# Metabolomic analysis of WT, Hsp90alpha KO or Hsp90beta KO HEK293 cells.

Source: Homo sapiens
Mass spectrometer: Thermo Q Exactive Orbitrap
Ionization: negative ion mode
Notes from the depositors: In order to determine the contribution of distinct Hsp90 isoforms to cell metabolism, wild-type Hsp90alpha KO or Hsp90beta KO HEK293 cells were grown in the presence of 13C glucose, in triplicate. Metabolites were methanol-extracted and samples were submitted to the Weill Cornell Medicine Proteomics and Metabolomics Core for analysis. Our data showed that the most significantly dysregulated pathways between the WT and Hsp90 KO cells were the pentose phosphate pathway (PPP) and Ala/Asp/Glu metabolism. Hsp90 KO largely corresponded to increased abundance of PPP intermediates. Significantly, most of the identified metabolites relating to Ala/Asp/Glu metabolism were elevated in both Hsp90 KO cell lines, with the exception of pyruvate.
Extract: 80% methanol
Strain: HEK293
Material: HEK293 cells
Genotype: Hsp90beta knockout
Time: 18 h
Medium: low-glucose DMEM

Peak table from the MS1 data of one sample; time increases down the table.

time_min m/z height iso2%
12.69 460.997 9.7e4 -
12.69 213.026 7.2e4 -
12.69 150.020 7.0e4 -
12.69 116.043 6.0e4 -
12.69 155.010 5.8e4 -
12.69 428.856 5.0e4 -
12.69 292.945 4.8e4 -
12.69 127.076 4.6e4 -
12.69 359.005 4.4e4 -
12.69 157.034 3.7e4 -
12.71 154.062 8.7e4 -
12.71 122.033 6.2e4 -
12.71 902.785 6.0e4 -
12.71 188.057 5.2e4 -
12.71 178.015 3.9e4 -
12.73 414.886 5.6e4 -
12.73 160.061 5.1e4 -
12.73 116.972 4.1e4 -
12.75 241.060 4.8e5 -
12.75 193.953 1.3e5 -
12.75 291.040 7.5e4 -
12.75 198.893 5.6e4 -
12.75 330.879 4.7e4 -
12.75 624.807 4.3e4 -
12.75 316.909 3.5e4 -
12.77 339.036 1.2e5 -
12.77 139.017 6.0e4 -
12.77 254.913 4.6e4 -
12.77 117.075 4.6e4 -
12.77 172.098 4.3e4 -
12.80 404.053 2.0e5 -
12.80 706.822 1.3e5 -
12.80 103.004 1.3e5 -
12.80 156.066 1.2e5 -
12.80 392.026 7.2e4 -
12.80 295.053 5.5e4 -
12.80 502.030 4.0e4 -
12.80 208.036 4.0e4 -
12.80 166.994 3.6e4 -
12.82 608.839 2.4e5 -
12.82 296.056 2.0e5 -
12.82 172.025 1.3e5 -
12.82 532.842 1.3e5 -
12.82 293.046 1.3e5 -
12.82 294.050 9.7e4 -
12.82 135.945 8.6e4 -
12.82 149.028 6.8e4 -
12.82 239.129 6.1e4 -
12.82 128.030 4.2e4 -
12.82 534.990 4.2e4 -
12.82 148.052 4.1e4 -
12.82 200.174 3.4e4 -
12.84 99.009 2.0e5 -
12.84 391.021 1.7e5 -
12.84 394.033 1.3e5 -
12.84 630.824 9.2e4 -
12.84 183.005 6.8e4 -
12.84 292.043 5.8e4 -
12.84 308.073 5.1e4 -
12.84 389.016 4.9e4 -
12.84 290.036 4.4e4 -
12.84 91.031 3.7e4 -
12.84 119.054 3.5e4 -
12.86 99.020 1.4e5 -
12.86 171.020 1.2e5 -
12.86 804.803 7.4e4 -
12.86 163.025 5.7e4 -
12.86 225.062 5.5e4 -
12.86 166.018 5.3e4 -
12.86 80.975 5.3e4 -
12.86 154.928 4.9e4 -
12.86 264.973 4.2e4 -
12.88 510.859 5.5e5 -
12.88 136.024 2.0e5 -
12.88 95.976 6.7e4 -
12.88 100.040 4.9e4 -
12.88 211.134 4.0e4 -
12.90 289.033 4.4e5 -
12.90 387.010 2.1e5 -
12.90 124.007 1.2e5 -
12.90 130.061 1.0e5 -
12.90 280.982 7.4e4 -
12.90 327.070 6.4e4 -
12.90 150.056 5.2e4 -
12.90 578.961 5.1e4 -
12.90 171.041 4.8e4 -
12.90 220.887 4.2e4 -
12.90 424.076 3.4e4 -
12.90 190.999 3.4e4 -
12.92 485.999 3.0e5 -
12.92 133.006 1.3e5 -
12.92 728.804 8.3e4 -
12.92 348.087 5.4e4 -
12.92 142.014 4.9e4 -
12.94 281.978 5.3e5 -
12.94 74.025 2.9e5 -
12.94 314.119 1.7e5 -
12.94 379.955 1.6e5 -
12.94 434.864 9.4e4 -
12.94 412.096 9.1e4 -
12.94 157.025 6.4e4 -
12.94 406.033 6.2e4 -
12.94 338.066 5.0e4 -
12.94 138.056 4.0e4 -
12.94 213.150 3.7e4 -
12.96 117.010 1.1e5 -
12.96 401.016 1.1e5 -
12.96 386.016 1.1e5 -
12.96 499.914 6.4e4 -
12.96 165.067 5.6e4 -
12.96 158.127 5.1e4 -
12.96 292.868 5.1e4 -
12.96 87.045 4.4e4 -
12.96 222.077 4.1e4 -
12.96 826.784 3.7e4 -
12.96 201.113 3.7e4 -
12.96 134.895 3.7e4 -
12.96 173.045 3.4e4 -
12.99 187.012 3.4e5 -
12.99 284.989 1.2e5 -
12.99 338.989 1.1e5 -
12.99 483.992 9.6e4 -
12.99 477.932 7.2e4 -
12.99 91.031 4.3e4 -
12.99 382.965 4.3e4 -
12.99 114.003 4.2e4 -
12.99 336.887 3.9e4 -
12.99 310.211 3.7e4 -
12.99 125.044 3.6e4 -
12.99 182.021 3.4e4 -
13.01 133.009 5.1e5 -
13.01 133.007 2.1e5 -
13.01 241.012 1.1e5 -
13.01 401.937 9.0e4 -
13.01 126.056 6.2e4 -
13.01 308.099 6.1e4 -
13.01 414.858 5.5e4 -
13.01 157.062 4.8e4 -
13.01 139.999 4.1e4 -
13.01 73.509 4.0e4 -
13.03 350.950 8.9e4 -
13.03 152.035 8.5e4 -
13.03 417.020 5.9e4 -
13.03 154.026 4.3e4 -
13.05 71.014 2.9e5 -
13.05 252.973 1.4e5 -
13.05 269.978 1.2e5 -
13.05 364.944 9.9e4 -
13.05 457.158 8.4e4 -
13.05 484.995 5.3e4 -
13.05 119.039 4.7e4 -
13.05 259.036 4.7e4 -
13.05 96.512 4.5e4 -
13.05 555.136 4.3e4 -
13.05 163.040 4.2e4 -
13.07 266.968 4.5e5 -
13.07 193.643 7.1e4 -
13.07 182.046 6.3e4 -
13.07 163.015 5.1e4 -
13.07 190.952 5.0e4 -
13.07 101.036 4.3e4 -
13.07 180.067 3.9e4 -
13.07 140.072 3.6e4 -
13.07 307.151 3.3e4 -
13.09 172.001 3.0e5 -
13.09 701.952 2.1e5 -
13.09 118.014 1.2e5 -
13.09 821.908 4.8e4 -
13.09 357.125 4.0e4 -
13.09 141.092 3.7e4 -
13.11 130.061 1.1e5 -
13.11 124.004 9.2e4 -
13.11 156.912 6.7e4 -
13.11 706.968 6.4e4 -
13.11 739.899 5.8e4 -
13.13 319.044 2.1e5 -
13.13 723.925 1.6e5 -
13.13 606.978 8.3e4 -
13.13 123.020 7.9e4 -
13.13 799.932 5.2e4 -
13.15 303.012 1.9e5 -
13.15 604.972 1.5e5 -
13.15 505.958 1.3e5 -
13.15 97.029 4.5e4 -
13.15 306.023 4.5e4 -
13.15 155.035 4.3e4 -
13.17 74.025 2.6e5 -
13.17 191.056 9.5e4 -
13.17 173.082 8.5e4 -
13.17 73.912 8.2e4 -
13.17 175.025 8.1e4 -
13.17 609.989 7.1e4 -
13.17 182.285 6.1e4 -
13.17 212.981 6.0e4 -
13.17 392.904 5.2e4 -
13.19 210.008 4.9e5 -
13.19 140.046 1.3e5 -
13.19 254.959 1.0e5 -
13.19 192.959 1.0e5 -
13.19 302.980 7.9e4 -
